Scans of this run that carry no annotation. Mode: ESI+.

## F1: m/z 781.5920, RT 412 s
184.0726 32
185.0758 4
760.5831 12
761.5870 11
762.5886 4
768.5867 2
770.5974 100
781.5909 56

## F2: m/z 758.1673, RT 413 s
184.0731 100
185.0756 2
756.1428 3

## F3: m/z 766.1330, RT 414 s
184.0727 35
185.0757 5
186.0769 4
762.5867 5
763.5931 100

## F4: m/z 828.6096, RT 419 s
184.0726 29
770.6069 3
780.5886 100
828.6106 94

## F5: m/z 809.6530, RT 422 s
184.0734 36
626.5196 1
750.5126 2
770.6047 1
786.6010 2
791.6435 1
798.6018 10
807.0617 1
809.6484 100

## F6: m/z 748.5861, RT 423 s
184.0723 34
603.5330 100
744.5727 80
748.5836 79

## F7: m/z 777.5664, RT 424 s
184.0723 25
603.5321 35
744.5648 40
748.5823 100
777.5592 10

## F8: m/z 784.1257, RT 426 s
184.0730 100
185.0754 3
341.3059 4
627.5350 53
760.5828 3
768.5790 80
782.0731 2
782.5641 3

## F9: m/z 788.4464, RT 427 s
124.9996 3
184.0730 100
185.0759 35
186.0775 14
784.5845 6
786.0833 8

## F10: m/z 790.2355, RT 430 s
124.9988 2
184.0724 100
185.0756 39
186.0769 32
187.0796 6
786.5957 4
787.6034 4
788.0782 2
788.6040 15

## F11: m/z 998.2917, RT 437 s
339.2891 29
355.0706 17
364.2607 13
371.1008 24
429.0884 15
445.1199 14
561.5228 14
605.3144 13
702.5413 96
998.2884 100

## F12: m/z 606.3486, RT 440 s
223.0526 33
224.0559 16
271.2065 29
272.2100 36
279.1156 100
280.1190 83
335.1778 67
336.1819 90
494.1942 17
550.2562 32

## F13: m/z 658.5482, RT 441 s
279.1148 9
280.1170 7
335.2568 11
337.2729 83
339.2881 19
599.5030 99
606.3195 100
617.5124 49
634.5364 72
641.5124 7

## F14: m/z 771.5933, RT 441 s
184.0733 100
630.5546 4
741.6253 3
759.5659 2
759.6374 57

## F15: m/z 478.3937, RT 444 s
88.1133 51
117.0745 4
149.0224 100
167.0327 22
209.0852 10
279.1588 9
391.2844 50
436.2335 17
436.3424 60
461.2886 2

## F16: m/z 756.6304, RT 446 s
184.0723 4
223.0516 13
271.2054 9
279.1144 33
297.1250 5
335.1778 11
576.5699 8
605.3157 100
615.5622 9
738.6247 14

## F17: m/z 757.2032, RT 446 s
184.0729 30
236.2372 17
264.2698 9
279.1142 12
558.5646 9
576.5702 30
605.3142 100
615.5614 37
738.6222 54
739.6282 10

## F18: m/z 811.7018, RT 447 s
124.9997 4
184.0729 100
184.9602 4
185.0719 2
793.6577 12
800.6155 9
809.0668 9

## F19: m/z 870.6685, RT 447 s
124.9997 2
184.0730 100
793.6541 6
811.6021 5
811.6670 85
812.6174 52
870.6611 14

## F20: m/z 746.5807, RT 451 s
184.0728 100
605.5486 91
744.2156 3

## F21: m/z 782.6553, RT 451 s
184.0725 28
262.2516 3
602.5856 5
746.6013 7
764.6363 11
772.6188 100

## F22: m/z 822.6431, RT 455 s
184.0727 20
764.6053 2
788.6144 13
819.9932 1
822.6351 100

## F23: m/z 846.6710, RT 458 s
184.0724 13
788.6148 100

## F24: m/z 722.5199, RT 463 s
59.0621 9
369.3502 2
383.3298 3
439.2020 9
495.2648 33
551.3276 30
581.5396 6
607.3893 39
663.4511 100

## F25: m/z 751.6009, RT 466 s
337.2747 14
339.2878 16
552.3297 13
601.5171 100
608.3965 14
619.5284 10
636.5527 24
641.5091 69
664.4568 38
664.5911 13

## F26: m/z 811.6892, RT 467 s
184.0733 100
628.5341 3
752.5281 5
788.6165 69
793.6600 3
809.0701 3

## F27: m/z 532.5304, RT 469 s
143.0159 48
149.0225 100
151.0950 61
167.0329 11
279.1595 9
329.2195 23
391.2838 20
436.3443 38
515.4150 60
532.5261 34

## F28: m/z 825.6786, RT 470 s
184.0730 56
799.6661 100
825.6731 81

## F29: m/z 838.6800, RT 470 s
184.0727 58
779.5499 4
799.6653 44
825.6730 100

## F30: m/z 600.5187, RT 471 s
59.0626 16
147.1151 13
161.1290 3
179.1812 4
369.3455 100
369.3744 24
439.3824 52
600.5167 40

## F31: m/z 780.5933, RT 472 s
184.0730 23
361.2726 7
369.3506 4
389.3032 4
392.2912 3
420.3228 5
639.5699 3
730.5726 8
760.5818 100
780.5825 53

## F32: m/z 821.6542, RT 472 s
184.0725 3
361.2724 4
420.3232 3
638.5826 10
639.5734 3
760.5814 34
762.5737 20
763.6043 5
780.5778 38
821.6489 100

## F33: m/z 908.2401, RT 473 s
355.0688 5
371.0998 6
653.5995 10
762.5767 4
777.5931 20
780.5791 4
821.6445 22
836.5914 4
836.6643 100
908.2358 22

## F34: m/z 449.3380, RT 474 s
59.0620 54
149.0220 100
167.0332 26
191.0675 13
209.0791 25
279.1590 15
301.1363 3
391.2849 34
413.2647 85
449.3344 7

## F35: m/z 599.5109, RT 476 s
59.0619 15
239.2328 3
313.2739 100
341.3008 7
551.4998 87
551.5295 4
586.5060 15
586.5252 21
599.5099 9

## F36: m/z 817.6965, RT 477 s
184.0718 6
626.5817 17
750.5726 34
759.5658 2
789.6710 4
806.5782 2
809.5810 4
809.6466 100
817.6895 20

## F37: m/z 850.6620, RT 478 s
184.0724 5
652.5977 14
776.5894 26
809.6442 2
835.6633 100
850.6628 27

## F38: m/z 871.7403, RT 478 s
184.0726 30
652.5981 8
776.5863 20
813.6818 100
835.6636 79
850.6627 63
871.7316 14

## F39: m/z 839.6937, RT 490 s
184.0729 25
684.2017 2
765.5889 2
813.6823 3
824.6523 100
835.6622 4
839.6943 62

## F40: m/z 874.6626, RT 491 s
184.0729 20
816.6537 4
850.6678 100
874.6673 80

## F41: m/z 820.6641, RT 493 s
184.0729 39
762.5948 3
783.6729 2
801.6827 100
820.6637 18

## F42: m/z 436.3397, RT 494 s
113.1342 2
133.1041 4
135.1122 4
149.0235 23
167.0317 3
369.3421 7
369.3554 7
369.3650 7
391.2910 16
413.2689 100

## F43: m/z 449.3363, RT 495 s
59.0627 100
149.0232 25
167.0325 7
301.1363 5
369.3536 6
369.3734 4
391.2841 17
413.2658 69
436.3452 15
449.3391 14

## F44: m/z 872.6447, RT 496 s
184.0726 11
413.2650 11
436.3463 3
449.3338 3
553.4557 36
589.4556 16
589.5295 23
813.5765 12
814.6843 20
872.6470 100

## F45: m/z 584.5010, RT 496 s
115.0678 9
121.1039 5
135.1170 14
147.1145 19
163.1426 11
271.2374 7
369.3518 100
576.5331 68

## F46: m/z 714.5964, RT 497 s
135.1144 9
147.1154 12
161.1310 7
243.2177 4
259.2420 7
369.3521 100
576.5323 24
584.5033 5
697.5764 5
714.6038 22

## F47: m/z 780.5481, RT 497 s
135.1161 6
147.1156 7
161.1322 5
175.1468 4
369.3506 100
576.5350 13
584.5019 9
714.6013 18
714.6609 4
780.5492 25

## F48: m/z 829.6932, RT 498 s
184.0722 6
640.5992 16
764.5920 31
811.6850 3
816.6716 8
823.6660 100
829.7056 26

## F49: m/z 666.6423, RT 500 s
337.2739 20
339.2887 17
369.3393 14
629.5474 66
631.5643 31
646.6092 43
647.5501 16
648.6226 30
664.5793 61
666.6408 100

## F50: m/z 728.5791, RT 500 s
337.2740 11
367.3327 14
369.3468 44
629.5510 35
631.5626 37
646.6165 21
648.6276 37
664.5791 36
666.6383 97
728.5714 100

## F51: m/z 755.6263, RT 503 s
59.0623 15
369.3515 17
475.4137 18
548.5028 14
579.5316 49
628.5497 11
694.5450 12
742.5596 47
742.6305 65
755.6273 100

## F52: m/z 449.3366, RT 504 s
59.0620 15
121.0280 2
149.0227 100
167.0327 11
191.0681 4
209.0790 3
279.1584 5
369.3498 3
391.2830 14
449.3398 2

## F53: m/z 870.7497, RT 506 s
184.0725 11
827.6943 38
852.6794 100

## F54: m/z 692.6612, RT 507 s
262.2530 12
313.2735 16
341.3043 13
369.3483 8
579.5326 100
614.5728 10
616.5987 28
619.5256 64
634.6080 6
692.6617 7

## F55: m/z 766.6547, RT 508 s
369.3504 76
371.3582 9
467.3704 31
493.3851 43
577.5159 26
663.5674 11
698.6046 49
701.5446 48
701.6154 9
766.6520 100

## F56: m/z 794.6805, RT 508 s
184.0725 8
369.3506 30
467.3716 29
493.3874 46
577.5165 29
698.6071 28
701.5422 25
766.5727 14
766.6514 100
794.6826 46

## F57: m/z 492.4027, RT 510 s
102.1277 53
149.0212 42
165.0901 67
195.0159 71
195.0530 36
219.0567 66
237.0676 46
279.0969 100
429.3717 77
478.3930 53

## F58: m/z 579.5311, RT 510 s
149.0206 37
165.0898 39
195.0141 38
195.0524 28
219.0552 43
237.0639 26
279.0933 40
429.3663 100
478.3882 57
579.5370 70

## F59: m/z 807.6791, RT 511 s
184.0730 15
369.3517 31
604.6017 16
630.6176 100
648.6265 24
663.4531 16
680.5842 16
680.6649 35
720.5530 15
780.5506 67

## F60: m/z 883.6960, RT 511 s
369.3488 25
630.6179 94
680.5887 21
680.6615 36
720.5424 21
720.5814 28
780.5477 80
807.5722 59
807.6822 28
883.6971 100

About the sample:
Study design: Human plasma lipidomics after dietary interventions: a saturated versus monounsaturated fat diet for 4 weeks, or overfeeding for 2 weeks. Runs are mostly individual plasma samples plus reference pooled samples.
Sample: run type: pooled QC
Project: Metabolomics Workbench ST000668 - GNPS - Diet manipulation on the lipidome
